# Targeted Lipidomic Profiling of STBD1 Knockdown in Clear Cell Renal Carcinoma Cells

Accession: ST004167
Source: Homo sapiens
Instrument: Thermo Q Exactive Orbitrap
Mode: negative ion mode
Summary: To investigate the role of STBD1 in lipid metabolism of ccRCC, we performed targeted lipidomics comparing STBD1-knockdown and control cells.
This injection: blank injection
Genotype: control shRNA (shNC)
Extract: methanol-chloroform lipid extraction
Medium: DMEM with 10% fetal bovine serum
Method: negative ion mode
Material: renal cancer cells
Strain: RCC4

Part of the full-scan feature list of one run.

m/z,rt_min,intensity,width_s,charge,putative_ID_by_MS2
719.5351,6.84,3.9e5,11,1,SM 32:1;O2; C37H75N2O6P [M+HCOO]-
907.5351,6.94,1.8e5,8,1,PI 40:7; C49H81O13P [M-H]-
1356.8012,6.97,2.3e5,8,1,
722.4983,7.00,5.0e5,11,1,PC 28:0; C36H72NO8P [M+HCOO]-
745.5507,7.05,6.6e5,10,1,SM 34:2;O2; C39H77N2O6P [M+HCOO]-
526.4479,7.08,5.0e5,8,1,
516.4192,7.08,4.2e5,8,1,
1153.7214,7.08,2.2e5,8,1,
857.5190,7.10,4.3e5,8,1,
833.5189,7.13,2.9e5,15,1,PI 34:2; C43H79O13P [M-H]-
748.5137,7.19,3.6e5,16,1,
883.5346,7.21,1.7e6,10,1,
951.5219,7.21,2.7e5,10,1,
716.5323,7.27,3.0e5,8,1,
909.5504,7.27,1.9e5,10,1,PI 40:6; C49H83O13P [M-H]-
721.5508,7.32,1.6e5,10,1,SM 32:0;O2; C37H77N2O6P [M+HCOO]-
859.5348,7.38,2.1e5,21,-,PI 36:3; C45H81O13P [M-H]-
733.5508,7.48,2.8e5,8,1,
742.5482,7.48,2.5e5,8,1,C41H76NO10-
828.5631,7.51,2.1e6,8,1,
883.5348,7.51,4.9e5,6,1,
896.5504,7.51,2.8e5,8,1,
821.5346,7.51,1.5e5,24,1,PG 40:6; C46H79O10P [M-H]-
964.5373,7.54,1.7e5,8,1,
827.5569,7.54,1.5e5,6,-,
747.5183,7.67,6.4e5,21,1,C40H77O10P [M-H]-
885.5501,7.67,5.6e5,10,1,
824.5456,7.67,4.4e5,11,1,PC 36:5; C44H78NO8P [M+HCOO]-
753.5418,7.75,7.8e5,10,1,
841.5213,7.78,1.7e5,18,1,
773.5341,7.81,1.2e6,31,1,PG 36:2; C42H79O10P [M-H]-
800.5453,7.81,2.4e5,20,1,PC 34:3; C42H78NO8P [M+HCOO]-
1136.6555,7.81,2.3e5,8,1,
1068.6685,7.84,1.0e6,8,1,C53H98NO20-
1058.6393,7.84,2.4e5,7,1,
737.5917,7.86,7.1e5,6,1,
727.5626,7.86,4.3e5,6,1,
798.5049,7.86,3.1e5,10,1,
1012.4963,7.86,2.0e5,11,1,
754.5799,7.86,1.5e5,6,-,
740.5466,7.89,1.9e7,8,1,
808.5345,7.89,2.1e6,8,1,
739.5406,7.89,1.3e6,8,-,
876.5213,7.89,9.4e5,10,1,
944.5090,7.89,4.6e5,10,1,
720.5192,7.89,2.3e5,6,-,
1504.0839,7.89,1.8e5,6,1,
866.4915,7.89,1.6e5,10,1,
775.5384,7.89,1.5e5,34,-,
807.5278,7.89,1.4e5,8,-,
825.5229,7.89,1.4e5,6,1,
736.4921,7.92,3.2e5,8,1,PE 36:5; C41H72NO8P [M-H]-
730.5472,7.92,2.7e5,7,1,
909.5501,7.94,1.5e6,6,1,
762.5726,7.94,2.2e5,6,1,
762.5071,8.00,7.5e5,8,1,
883.5406,8.08,5.8e5,8,1,
951.5281,8.08,3.3e5,8,1,
1019.5154,8.08,1.6e5,8,1,
747.5661,8.11,7.7e6,10,1,
906.6162,8.11,2.6e6,8,1,C47H88NO15-
815.5536,8.11,1.6e6,10,1,
974.6032,8.11,6.7e5,8,1,
896.5872,8.11,5.2e5,6,1,C46H87NO13 [M+Cl]-
850.5612,8.11,5.0e5,11,1,PC 38:6; C46H80NO8P [M+HCOO]-
687.5438,8.11,3.7e5,10,1,
903.5219,8.11,3.5e5,10,1,C44H81NaO15P-
860.6103,8.11,3.0e5,8,-,
805.5247,8.11,2.3e5,10,1,
311.2019,8.11,1.7e5,16,1,
835.5345,8.13,4.2e6,10,1,
737.5373,8.13,7.4e5,8,1,
834.5298,8.16,7.6e5,10,-,
485.2730,8.16,5.8e5,7,1,
473.2827,8.16,3.5e5,13,1,
876.5759,8.16,3.5e5,11,1,PC 40:7; C48H82NO8P [M+HCOO]-
799.5510,8.16,3.4e5,7,-,PG 38:3; C44H81O10P [M-H]-
856.5111,8.16,2.9e5,7,-,
265.1479,8.16,2.8e5,7,-,
761.5334,8.16,2.8e5,7,1,C41H79O10P [M-H]-
505.3506,8.16,2.6e5,7,-,
738.5082,8.16,2.0e5,7,-,
561.2279,8.16,2.0e5,7,-,
248.9603,8.16,1.9e5,18,-,
529.2802,8.16,1.6e5,7,-,
206.9722,8.16,1.5e5,29,-,
861.5499,8.19,5.4e6,10,1,PI 36:2; C45H83O13P [M-H]-
772.6093,8.19,4.6e5,10,1,
760.5581,8.19,4.0e5,8,-,
929.5369,8.19,3.2e5,11,1,C46H83NaO15P-
740.4990,8.19,1.5e5,6,-,
885.5499,8.21,1.3e7,8,1,
750.5293,8.21,2.8e6,11,1,PC 30:0; C38H76NO8P [M+HCOO]-
953.5374,8.21,9.9e5,8,1,
293.1760,8.21,7.2e5,167,1,C17H25O4-
818.5174,8.21,3.9e5,13,1,
722.6153,8.21,3.4e5,10,1,
1021.5245,8.21,2.5e5,8,-,
1089.5100,8.21,1.6e5,11,-,
782.6381,8.24,9.6e6,10,1,
